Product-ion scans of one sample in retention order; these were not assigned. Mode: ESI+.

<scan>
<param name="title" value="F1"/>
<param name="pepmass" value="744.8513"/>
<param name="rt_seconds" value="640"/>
<Mz>135.000 158.967 162.049 173.092 184.073 188.048 200.900 200.917 200.952 216.921 218.924 226.953 227.956 243.934 270.968 294.932 306.911 336.927 336.991 348.990 402.923 404.924 472.896 542.931 709.373</Mz>
<intensity>0.295 0.099 0.049 0.051 0.192 0.049 0.051 0.081 1.000 0.086 0.050 0.303 0.055 0.048 0.332 0.054 0.049 0.302 0.049 0.053 0.051 0.061 0.049 0.049 0.096</intensity>
</scan>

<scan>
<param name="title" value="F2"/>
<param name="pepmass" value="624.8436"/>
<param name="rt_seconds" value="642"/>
<Mz>135.007 158.961 176.063 200.952 205.976 216.916 217.078 218.887 218.916 226.951 227.937 264.270 269.915 270.069 280.993 311.292 340.337 351.906 369.368 413.949 413.977 455.998 476.978 477.979 539.963 539.998 558.009 621.878 622.027 622.991 623.029</Mz>
<intensity>0.038 0.236 0.045 0.162 0.033 0.226 0.050 0.032 0.122 0.297 0.034 0.058 0.031 0.036 0.049 0.040 0.037 0.032 0.032 0.040 0.041 0.040 0.073 0.128 0.063 0.143 0.085 0.032 1.000 0.096 0.155</intensity>
</scan>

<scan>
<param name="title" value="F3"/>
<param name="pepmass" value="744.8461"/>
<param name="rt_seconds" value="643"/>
<Mz>135.004 157.090 158.959 174.992 184.072 200.951 216.915 226.949 227.945 270.976 294.943 336.922 341.007 354.239 363.225 377.143 404.913 406.952 472.900 490.362 549.496 678.550</Mz>
<intensity>0.348 0.044 0.081 0.044 0.164 1.000 0.082 0.277 0.052 0.546 0.057 0.196 0.043 0.043 0.056 0.041 0.191 0.087 0.046 0.044 0.047 0.045</intensity>
</scan>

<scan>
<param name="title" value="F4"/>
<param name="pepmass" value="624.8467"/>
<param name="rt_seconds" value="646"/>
<Mz>135.000 145.994 158.965 176.070 177.011 200.959 216.915 217.908 217.936 218.920 226.950 247.938 254.918 264.259 270.987 286.959 291.944 311.288 331.931 340.337 394.962 413.970 413.991 415.974 457.966 477.940 477.987 511.288 539.945 539.996 540.999 558.009 621.763 622.028 623.009 623.038</Mz>
<intensity>0.049 0.039 0.164 0.033 0.029 0.100 0.136 0.036 0.042 0.049 0.544 0.041 0.030 0.057 0.039 0.036 0.033 0.047 0.043 0.059 0.031 0.036 0.039 0.032 0.047 0.033 0.071 0.031 0.047 0.175 0.042 0.093 0.046 1.000 0.139 0.185</intensity>
</scan>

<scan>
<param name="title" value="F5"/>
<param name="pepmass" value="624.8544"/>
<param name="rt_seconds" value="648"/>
<Mz>134.998 142.935 158.928 158.964 159.965 176.068 200.945 200.965 214.994 216.924 218.923 226.947 244.965 264.265 268.998 269.959 270.981 283.262 289.928 294.949 306.063 311.294 340.324 354.948 374.937 393.977 455.977 477.965 539.927 539.997 558.024 558.929 622.026 622.500 623.028</Mz>
<intensity>0.107 0.044 0.049 0.311 0.053 0.051 0.070 0.064 0.044 0.306 0.111 0.513 0.046 0.048 0.052 0.043 0.056 0.072 0.050 0.061 0.044 0.083 0.057 0.044 0.044 0.128 0.085 0.066 0.064 0.238 0.086 0.048 1.000 0.047 0.306</intensity>
</scan>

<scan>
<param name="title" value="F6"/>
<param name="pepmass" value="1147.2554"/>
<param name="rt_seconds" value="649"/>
<Mz>158.967 226.947 430.909 433.043 435.066 467.096 468.096 507.101 508.088 541.025 541.120 542.122 543.119 544.110 581.119 582.109 583.064 583.114 615.138 616.137 617.135 655.077 655.151 656.137 657.146 689.149 691.138 1077.277 1078.154 1078.218 1078.279 1079.262 1080.261 1081.230 1081.300 1082.282</Mz>
<intensity>0.107 0.207 0.066 0.062 0.068 0.217 0.132 0.114 0.086 0.096 1.000 0.418 0.416 0.194 0.399 0.346 0.059 0.164 0.315 0.243 0.096 0.063 0.066 0.113 0.068 0.098 0.062 0.281 0.096 0.187 0.374 0.356 0.218 0.078 0.104 0.077</intensity>
</scan>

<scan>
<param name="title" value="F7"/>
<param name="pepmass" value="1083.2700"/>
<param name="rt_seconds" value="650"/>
<Mz>158.963 200.949 226.952 270.974 294.939 404.914 406.936 430.908 472.901 474.939 540.900 542.929 608.860 1078.107 1078.278 1079.268 1079.849 1079.949 1080.266 1080.932 1081.034 1081.267 1083.259</Mz>
<intensity>0.014 0.011 0.031 0.014 0.014 0.016 0.012 0.014 0.016 0.012 0.011 0.012 0.012 0.013 0.157 0.940 0.013 0.020 1.000 0.011 0.031 0.667 0.132</intensity>
</scan>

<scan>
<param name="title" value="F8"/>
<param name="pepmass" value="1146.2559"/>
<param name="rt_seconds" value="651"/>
<Mz>211.012 226.950 359.051 362.900 430.920 433.057 467.093 468.094 469.116 507.085 508.095 509.076 540.998 541.121 542.121 543.116 544.098 566.882 581.108 582.107 583.110 615.040 615.142 616.137 617.134 618.154 655.132 656.132 657.136 689.135 1077.261 1078.266 1079.249 1080.272 1081.279 1082.275</Mz>
<intensity>0.056 0.197 0.086 0.065 0.104 0.085 0.302 0.121 0.067 0.101 0.086 0.065 0.059 1.000 0.584 0.366 0.124 0.054 0.362 0.288 0.136 0.069 0.388 0.298 0.204 0.058 0.131 0.074 0.062 0.065 0.364 0.374 0.309 0.239 0.240 0.093</intensity>
</scan>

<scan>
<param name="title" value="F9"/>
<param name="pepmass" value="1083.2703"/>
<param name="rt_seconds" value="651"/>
<Mz>135.000 200.954 226.916 226.952 270.976 294.944 362.930 404.912 430.893 472.868 472.909 474.936 540.885 608.897 809.486 1078.269 1078.811 1079.265 1079.815 1079.908 1079.967 1080.030 1080.266 1080.938 1081.270 1083.261</Mz>
<intensity>0.015 0.013 0.014 0.065 0.033 0.010 0.020 0.016 0.012 0.012 0.021 0.026 0.019 0.016 0.010 0.159 0.011 0.946 0.012 0.011 0.023 0.042 1.000 0.024 0.754 0.173</intensity>
</scan>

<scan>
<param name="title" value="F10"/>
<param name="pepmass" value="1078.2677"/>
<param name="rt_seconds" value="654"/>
<Mz>135.006 158.911 158.968 200.958 216.931 226.948 270.948 270.986 294.948 300.065 336.940 355.059 356.075 357.050 359.009 362.922 372.095 373.073 404.868 406.954 429.088 430.084 430.905 431.084 445.127 446.118 447.907 472.902 488.791 516.934 529.804 598.854 808.496 1078.272</Mz>
<intensity>0.019 0.011 0.014 0.015 0.013 0.103 0.015 0.031 0.023 0.011 0.016 0.015 0.025 0.034 0.024 0.040 0.012 0.020 0.010 0.020 0.019 0.014 0.038 0.017 0.011 0.014 0.012 0.017 0.011 0.011 0.014 0.012 0.011 1.000</intensity>
</scan>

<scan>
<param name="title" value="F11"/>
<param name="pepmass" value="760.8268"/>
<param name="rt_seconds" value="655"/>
<Mz>110.089 135.044 158.944 158.967 164.011 184.072 185.085 200.929 200.956 216.921 218.928 225.226 226.896 226.951 227.946 270.978 284.903 329.232 336.928 352.803 352.906 354.872 355.042 362.916 393.292 420.887 422.883 430.919 566.880 623.513 689.611</Mz>
<intensity>0.059 0.061 0.128 0.171 0.073 0.715 0.051 0.085 0.204 0.517 0.062 0.053 0.076 1.000 0.073 0.181 0.077 0.054 0.093 0.053 0.148 0.064 0.060 0.154 0.052 0.067 0.070 0.141 0.053 0.058 0.057</intensity>
</scan>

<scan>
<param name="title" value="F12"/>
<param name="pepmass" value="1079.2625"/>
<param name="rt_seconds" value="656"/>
<Mz>135.001 158.963 223.056 226.887 226.952 227.949 228.956 270.979 294.940 352.885 356.057 356.080 359.040 362.938 373.091 404.903 406.956 422.877 430.903 437.185 463.144 464.894 472.883 498.883 531.922 535.963 638.832 692.845 702.859 710.952 808.461 826.538 1076.963 1077.093 1077.267 1079.262</Mz>
<intensity>0.026 0.030 0.020 0.022 0.157 0.026 0.027 0.040 0.025 0.019 0.020 0.025 0.022 0.066 0.034 0.024 0.017 0.017 0.054 0.018 0.018 0.019 0.024 0.030 0.017 0.026 0.016 0.020 0.019 0.016 0.019 0.017 0.023 0.061 1.000 0.898</intensity>
</scan>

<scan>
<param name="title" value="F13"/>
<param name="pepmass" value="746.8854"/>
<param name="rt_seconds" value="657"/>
<Mz>135.003 158.966 164.012 184.077 200.895 200.953 216.920 226.916 226.952 268.906 268.937 269.956 270.920 270.976 272.993 311.936 336.924 362.925 364.254 385.270 404.900 404.922 406.951 474.936 613.598 709.385 710.387</Mz>
<intensity>0.396 0.211 0.063 0.125 0.046 1.000 0.067 0.085 0.438 0.048 0.085 0.049 0.065 0.888 0.073 0.049 0.224 0.100 0.058 0.052 0.068 0.078 0.048 0.056 0.052 0.112 0.055</intensity>
</scan>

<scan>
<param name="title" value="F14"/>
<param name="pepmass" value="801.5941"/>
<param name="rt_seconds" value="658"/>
<Mz>134.997 158.958 184.068 200.940 226.902 226.950 227.957 256.953 270.960 270.989 294.941 326.880 336.926 352.901 362.924 394.885 396.894 430.906 431.900 474.949 498.891 500.915 617.452 619.483 664.547 725.546 731.578 797.684 801.586</Mz>
<intensity>0.070 0.107 0.370 0.068 0.062 1.000 0.079 0.101 0.061 0.093 0.077 0.107 0.068 0.089 0.386 0.072 0.054 0.227 0.056 0.072 0.060 0.053 0.061 0.072 0.052 0.063 0.053 0.087 0.449</intensity>
</scan>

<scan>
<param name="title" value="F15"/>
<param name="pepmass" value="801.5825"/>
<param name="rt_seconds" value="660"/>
<Mz>134.998 146.978 158.965 184.073 192.040 200.952 215.030 226.951 227.949 242.057 255.971 256.952 257.081 266.957 269.137 270.990 294.931 324.893 336.921 362.921 378.171 420.867 430.894 433.216 433.297 472.923 616.468 662.602 663.599 732.507 732.571 739.469 798.572</Mz>
<intensity>0.081 0.060 0.309 0.372 0.044 0.103 0.043 1.000 0.057 0.057 0.049 0.081 0.053 0.047 0.043 0.091 0.098 0.044 0.049 0.148 0.047 0.056 0.081 0.049 0.052 0.045 0.045 0.065 0.045 0.052 0.060 0.049 0.083</intensity>
</scan>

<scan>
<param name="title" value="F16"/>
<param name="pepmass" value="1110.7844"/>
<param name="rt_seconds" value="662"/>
<Mz>134.998 158.961 189.166 202.973 216.922 226.908 226.950 270.973 271.941 294.931 297.982 336.932 361.065 362.862 362.924 363.932 404.901 406.955 430.807 430.908 431.935 432.923 444.793 472.892 474.932 498.900 500.935 566.798 566.883 634.830 634.880 680.543 702.862 703.827 703.994 770.875</Mz>
<intensity>0.202 0.119 0.051 0.050 0.095 0.118 1.000 0.083 0.051 0.127 0.071 0.057 0.054 0.051 0.697 0.056 0.052 0.061 0.105 0.742 0.078 0.069 0.051 0.051 0.057 0.442 0.062 0.066 0.256 0.115 0.192 0.060 0.101 0.057 0.072 0.066</intensity>
</scan>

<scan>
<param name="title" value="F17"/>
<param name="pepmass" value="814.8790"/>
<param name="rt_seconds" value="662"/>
<Mz>120.968 132.986 134.988 135.004 146.984 158.964 184.063 200.946 216.923 226.948 270.007 270.976 271.976 306.132 325.000 336.928 338.961 352.896 362.930 404.916 406.940 431.927 446.912 474.949 476.128 489.007 540.857 811.653 812.649</Mz>
<intensity>0.051 0.056 0.065 0.243 0.090 0.123 0.079 0.453 0.071 0.599 0.061 1.000 0.107 0.059 0.056 0.163 0.056 0.083 0.071 0.097 0.081 0.060 0.056 0.063 0.055 0.062 0.056 0.057 0.051</intensity>
</scan>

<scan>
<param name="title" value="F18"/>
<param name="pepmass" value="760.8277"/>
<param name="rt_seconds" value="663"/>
<Mz>124.999 135.002 147.985 158.966 173.011 177.014 184.071 186.072 200.952 216.921 218.919 226.950 239.084 270.946 270.973 284.881 299.055 336.920 352.901 362.937 395.217 415.029 416.930 420.871 430.908 437.202 476.967 703.427</Mz>
<intensity>0.047 0.196 0.046 0.146 0.048 0.046 0.295 0.054 0.114 0.462 0.090 1.000 0.056 0.049 0.093 0.046 0.167 0.060 0.129 0.146 0.046 0.047 0.046 0.064 0.105 0.054 0.047 0.051</intensity>
</scan>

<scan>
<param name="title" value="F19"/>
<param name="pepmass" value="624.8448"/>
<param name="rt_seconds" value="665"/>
<Mz>134.823 134.997 158.962 174.958 200.949 216.919 226.949 270.967 271.941 285.939 286.044 329.936 338.943 340.358 351.963 362.893 393.967 413.985 415.977 420.889 421.192 456.002 456.895 475.975 477.983 540.008 541.008 558.020 559.031 621.904 622.033 623.030</Mz>
<intensity>0.042 0.095 0.210 0.043 0.100 0.165 0.327 0.067 0.069 0.046 0.056 0.045 0.061 0.086 0.082 0.041 0.073 0.062 0.041 0.049 0.042 0.056 0.043 0.056 0.064 0.162 0.045 0.064 0.042 0.074 1.000 0.173</intensity>
</scan>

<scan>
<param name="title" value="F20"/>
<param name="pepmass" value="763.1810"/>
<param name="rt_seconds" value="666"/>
<Mz>101.073 135.004 158.945 158.964 160.966 167.057 184.068 200.956 216.925 218.917 226.041 226.950 239.092 241.087 244.980 270.934 270.982 284.895 294.942 299.061 300.059 301.063 315.002 341.033 344.988 352.894 353.134 354.973 359.029 360.021 417.039 420.890 430.090 430.906 431.070 763.176</Mz>
<intensity>0.059 0.104 0.077 0.224 0.067 0.116 0.440 0.113 0.395 0.124 0.091 0.842 0.167 0.070 0.060 0.075 0.167 0.057 0.097 0.156 0.164 0.233 0.060 0.063 0.104 0.169 0.059 0.084 0.124 0.101 0.082 0.128 0.068 0.060 0.082 1.000</intensity>
</scan>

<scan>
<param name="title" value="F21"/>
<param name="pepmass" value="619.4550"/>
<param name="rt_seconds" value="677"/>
<Mz>135.007 158.963 200.943 226.953 270.976 336.924 357.171 475.986 477.999 481.123 539.996 619.449</Mz>
<intensity>0.304 0.291 0.261 1.000 0.385 0.324 0.244 0.281 0.298 0.227 0.548 0.231</intensity>
</scan>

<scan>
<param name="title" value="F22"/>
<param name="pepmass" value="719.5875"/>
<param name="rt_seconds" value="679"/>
<Mz>135.000 158.962 176.065 184.074 188.024 200.950 226.950 227.953 243.931 244.967 270.971 287.238 312.015 312.045 315.007 335.242 351.248 352.253 362.921 377.069 380.950 430.899 447.913 448.946 474.952 488.845 598.776 716.537 719.594</Mz>
<intensity>0.106 0.130 0.055 0.118 0.049 0.112 1.000 0.074 0.196 0.096 0.074 0.056 0.078 0.127 0.116 0.055 0.360 0.130 0.149 0.058 0.086 0.073 0.092 0.069 0.072 0.053 0.053 0.056 0.722</intensity>
</scan>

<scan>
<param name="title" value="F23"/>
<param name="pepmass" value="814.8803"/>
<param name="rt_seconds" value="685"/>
<Mz>135.002 146.961 146.980 158.963 172.038 185.144 200.913 200.951 226.946 268.963 269.948 269.985 270.978 336.924 338.968 340.195 362.889 362.934 406.958 430.926 474.903 474.932 474.963 506.391 676.635 677.625 745.588</Mz>
<intensity>0.245 0.056 0.063 0.131 0.065 0.054 0.055 0.244 0.414 0.055 0.098 0.071 1.000 0.193 0.119 0.061 0.065 0.106 0.236 0.070 0.069 0.072 0.054 0.053 0.057 0.056 0.058</intensity>
</scan>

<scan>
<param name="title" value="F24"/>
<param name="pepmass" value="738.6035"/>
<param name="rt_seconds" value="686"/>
<Mz>134.002 158.963 174.941 184.064 200.951 226.951 227.959 270.969 294.927 312.954 329.990 336.891 336.921 362.922 387.260 430.916 498.899 536.972 641.126 670.399 670.482 670.608 671.510 671.614 672.633 736.683</Mz>
<intensity>0.055 0.236 0.041 0.046 0.119 0.543 0.063 0.071 0.104 0.045 0.043 0.041 0.042 0.080 0.051 0.091 0.041 0.041 0.042 0.048 0.049 1.000 0.076 0.384 0.046 0.044</intensity>
</scan>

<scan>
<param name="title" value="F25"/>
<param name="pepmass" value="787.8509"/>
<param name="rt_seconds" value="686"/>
<Mz>132.986 135.002 158.956 163.994 176.066 184.071 200.956 226.915 226.951 243.942 244.973 270.986 309.978 310.106 315.016 362.933 380.934 448.010 448.994 602.429 645.482 660.511 719.586 727.455</Mz>
<intensity>0.063 0.086 0.055 0.066 0.088 0.245 0.144 0.228 1.000 0.121 0.099 0.156 0.072 0.057 0.061 0.135 0.083 0.055 0.059 0.071 0.105 0.061 0.063 0.061</intensity>
</scan>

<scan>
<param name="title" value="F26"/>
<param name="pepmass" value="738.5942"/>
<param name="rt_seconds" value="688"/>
<Mz>135.006 158.014 158.967 184.060 200.947 202.993 226.952 228.953 243.936 244.970 256.914 265.963 270.977 294.932 326.950 350.316 360.034 362.903 430.914 447.910 542.932 670.441 670.610 671.614 672.612</Mz>
<intensity>0.061 0.035 0.110 0.101 0.046 0.042 0.406 0.034 0.051 0.041 0.034 0.101 0.085 0.060 0.065 0.036 0.035 0.059 0.051 0.036 0.037 0.047 1.000 0.616 0.107</intensity>
</scan>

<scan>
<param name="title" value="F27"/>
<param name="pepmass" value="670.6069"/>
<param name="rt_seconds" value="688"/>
<Mz>134.998 158.968 198.955 200.952 217.006 226.950 227.945 228.933 270.977 287.171 302.961 312.296 362.900 598.865 670.609</Mz>
<intensity>0.039 0.024 0.012 0.017 0.011 0.112 0.019 0.012 0.013 0.011 0.011 0.018 0.013 0.011 1.000</intensity>
</scan>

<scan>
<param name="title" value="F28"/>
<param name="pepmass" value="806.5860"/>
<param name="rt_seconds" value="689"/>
<Mz>135.005 146.979 158.961 184.074 202.976 226.952 270.974 362.913 430.914 434.272 465.208 498.900 623.554 670.463 670.601 671.609 672.595 673.584 749.499</Mz>
<intensity>0.039 0.042 0.150 0.262 0.036 0.378 0.043 0.048 0.056 0.047 0.048 0.050 0.038 0.112 1.000 0.557 0.094 0.034 0.036</intensity>
</scan>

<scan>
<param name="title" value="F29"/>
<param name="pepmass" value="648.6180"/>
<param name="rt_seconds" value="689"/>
<Mz>158.965 200.957 226.943 243.940 252.263 264.189 264.267 265.263 266.258 266.282 282.278 283.279 324.885 341.341 379.030 448.884 630.608 645.588 646.575</Mz>
<intensity>0.051 0.051 0.127 0.059 0.105 0.047 1.000 0.141 0.026 0.025 0.230 0.040 0.026 0.036 0.025 0.025 0.027 0.048 0.045</intensity>
</scan>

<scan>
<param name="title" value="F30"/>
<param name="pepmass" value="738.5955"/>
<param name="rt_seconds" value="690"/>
<Mz>158.958 184.069 200.943 226.920 226.951 227.953 265.960 270.959 314.989 315.018 362.915 430.908 670.396 670.498 670.608 671.455 671.614 672.552 672.613 673.641</Mz>
<intensity>0.098 0.033 0.036 0.059 0.312 0.026 0.057 0.067 0.022 0.028 0.070 0.024 0.046 0.108 1.000 0.051 0.460 0.085 0.134 0.030</intensity>
</scan>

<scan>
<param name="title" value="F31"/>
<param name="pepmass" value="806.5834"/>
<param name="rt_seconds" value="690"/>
<Mz>135.003 158.962 184.036 184.071 226.949 227.943 260.951 270.983 294.890 294.922 326.876 336.918 362.858 362.918 430.909 447.923 505.167 593.299 624.536 670.260 670.470 670.609 671.490 671.600 672.586</Mz>
<intensity>0.074 0.132 0.050 0.322 0.323 0.047 0.068 0.039 0.037 0.041 0.036 0.038 0.034 0.066 0.045 0.036 0.037 0.035 0.052 0.034 0.061 1.000 0.076 0.389 0.083</intensity>
</scan>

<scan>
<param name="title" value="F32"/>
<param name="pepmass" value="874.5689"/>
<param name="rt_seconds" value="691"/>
<Mz>135.005 158.919 158.963 159.974 200.952 226.947 227.948 265.952 270.976 294.933 362.931 394.892 421.902 430.820 439.224 465.219 498.897 624.518 670.548 670.607 671.609 808.497 871.750 872.735</Mz>
<intensity>0.075 0.079 0.541 0.046 0.047 1.000 0.059 0.064 0.129 0.057 0.125 0.044 0.049 0.047 0.045 0.071 0.044 0.042 0.044 0.225 0.082 0.065 0.067 0.042</intensity>
</scan>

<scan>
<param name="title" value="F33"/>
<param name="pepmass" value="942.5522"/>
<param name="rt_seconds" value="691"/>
<Mz>158.962 159.972 175.941 226.950 227.957 270.962 294.932 326.865 352.905 362.926 377.054 396.902 430.903 644.565 670.479 670.526 670.601 671.582 676.891 689.006 808.433 809.497</Mz>
<intensity>0.291 0.025 0.024 1.000 0.097 0.035 0.100 0.025 0.029 0.074 0.025 0.025 0.092 0.026 0.028 0.047 0.168 0.105 0.024 0.023 0.034 0.029</intensity>
</scan>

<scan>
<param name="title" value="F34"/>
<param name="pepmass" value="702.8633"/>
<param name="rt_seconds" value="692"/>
<Mz>158.964 161.023 184.071 200.953 226.950 227.950 228.962 270.963 294.886 294.942 362.926 363.942 430.903</Mz>
<intensity>0.236 0.011 0.022 0.012 1.000 0.029 0.014 0.014 0.011 0.087 0.115 0.013 0.039</intensity>
</scan>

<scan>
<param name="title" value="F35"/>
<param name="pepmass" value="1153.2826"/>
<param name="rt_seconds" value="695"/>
<Mz>226.952 270.969 299.064 300.065 301.062 355.071 356.060 357.053 358.064 359.075 361.019 362.022 362.927 371.086 373.100 374.080 406.945 429.084 430.906 431.101 434.090 446.116 472.898 474.936 498.883 542.904 608.883 610.938 644.588 678.867 746.870 863.637 1151.008 1151.108 1151.285 1153.281</Mz>
<intensity>0.091 0.032 0.029 0.019 0.016 0.037 0.035 0.047 0.020 0.018 0.017 0.026 0.029 0.034 0.022 0.017 0.016 0.026 0.040 0.020 0.017 0.019 0.020 0.047 0.016 0.023 0.021 0.029 0.029 0.020 0.023 0.015 0.040 0.064 0.894 1.000</intensity>
</scan>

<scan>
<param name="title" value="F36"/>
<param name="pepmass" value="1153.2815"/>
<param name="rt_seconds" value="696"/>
<Mz>225.039 226.922 226.952 270.973 299.057 300.051 355.063 356.067 357.072 362.926 371.097 372.103 373.088 374.069 430.911 431.082 432.088 446.117 447.130 449.108 472.910 474.917 474.947 542.879 542.935 610.879 610.924 676.858 678.902 744.841 746.889 1150.923 1150.982 1151.071 1151.283 1153.283</Mz>
<intensity>0.014 0.011 0.050 0.014 0.020 0.019 0.030 0.013 0.022 0.023 0.030 0.012 0.017 0.010 0.020 0.011 0.010 0.018 0.011 0.010 0.012 0.015 0.024 0.010 0.021 0.016 0.011 0.017 0.010 0.011 0.010 0.015 0.017 0.039 0.946 1.000</intensity>
</scan>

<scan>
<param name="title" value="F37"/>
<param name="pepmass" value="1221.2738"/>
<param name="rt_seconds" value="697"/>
<Mz>211.018 226.952 285.035 286.038 467.095 468.103 474.939 507.078 541.115 542.052 542.123 543.111 544.112 581.100 610.921 615.141 616.145 617.103 617.136 655.029 655.078 655.128 656.126 657.122 689.154 729.146 730.152 1151.285 1152.205 1152.290 1153.145 1153.278 1154.161 1154.287 1155.249 1155.296</Mz>
<intensity>0.086 0.330 0.135 0.102 0.337 0.156 0.204 0.094 1.000 0.117 0.529 0.357 0.220 0.106 0.116 0.434 0.227 0.102 0.097 0.086 0.177 0.380 0.238 0.167 0.159 0.111 0.090 0.325 0.155 0.437 0.099 0.449 0.099 0.270 0.142 0.191</intensity>
</scan>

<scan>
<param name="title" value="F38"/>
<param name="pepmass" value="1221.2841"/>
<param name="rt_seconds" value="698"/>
<Mz>135.004 226.934 226.956 270.974 362.919 430.899 467.095 468.104 469.092 474.932 541.035 541.116 542.055 542.117 543.114 544.105 610.919 615.131 616.145 617.107 617.142 655.094 655.138 656.138 657.131 729.160 730.165 731.152 1151.289 1152.130 1152.278 1153.208 1153.283 1154.267 1155.265 1156.276</Mz>
<intensity>0.083 0.134 0.245 0.130 0.148 0.086 0.272 0.135 0.106 0.117 0.101 1.000 0.082 0.526 0.395 0.103 0.101 0.414 0.313 0.109 0.136 0.226 0.417 0.274 0.122 0.130 0.090 0.100 0.323 0.119 0.378 0.215 0.442 0.240 0.128 0.098</intensity>
</scan>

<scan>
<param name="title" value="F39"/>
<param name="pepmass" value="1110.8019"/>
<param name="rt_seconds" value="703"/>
<Mz>158.964 226.954 228.949 239.081 255.970 270.984 336.935 362.923 430.911 431.888 432.952 472.926 474.950 498.913 566.775 566.897 634.866 702.801 702.872 770.855 838.805</Mz>
<intensity>0.128 0.869 0.077 0.065 0.066 0.058 0.053 0.566 1.000 0.122 0.085 0.055 0.068 0.399 0.056 0.340 0.195 0.095 0.271 0.108 0.081</intensity>
</scan>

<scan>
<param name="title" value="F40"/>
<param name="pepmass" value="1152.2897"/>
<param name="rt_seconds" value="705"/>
<Mz>181.938 225.028 226.949 270.980 294.946 302.066 338.948 355.061 357.991 358.075 359.030 360.021 362.927 371.094 404.910 406.911 406.959 430.845 430.918 431.092 438.966 445.096 472.892 474.935 509.151 540.884 542.930 543.905 608.878 610.918 671.611 676.876 678.887 744.856 826.526 1152.289</Mz>
<intensity>0.053 0.055 0.285 0.148 0.106 0.058 0.076 0.082 0.056 0.059 0.057 0.061 0.181 0.065 0.082 0.054 0.119 0.077 0.164 0.072 0.061 0.057 0.100 0.171 0.066 0.065 0.139 0.077 0.087 0.095 0.054 0.123 0.077 0.092 0.056 1.000</intensity>
</scan>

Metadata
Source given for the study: animalia
Mass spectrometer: maXis
Preparation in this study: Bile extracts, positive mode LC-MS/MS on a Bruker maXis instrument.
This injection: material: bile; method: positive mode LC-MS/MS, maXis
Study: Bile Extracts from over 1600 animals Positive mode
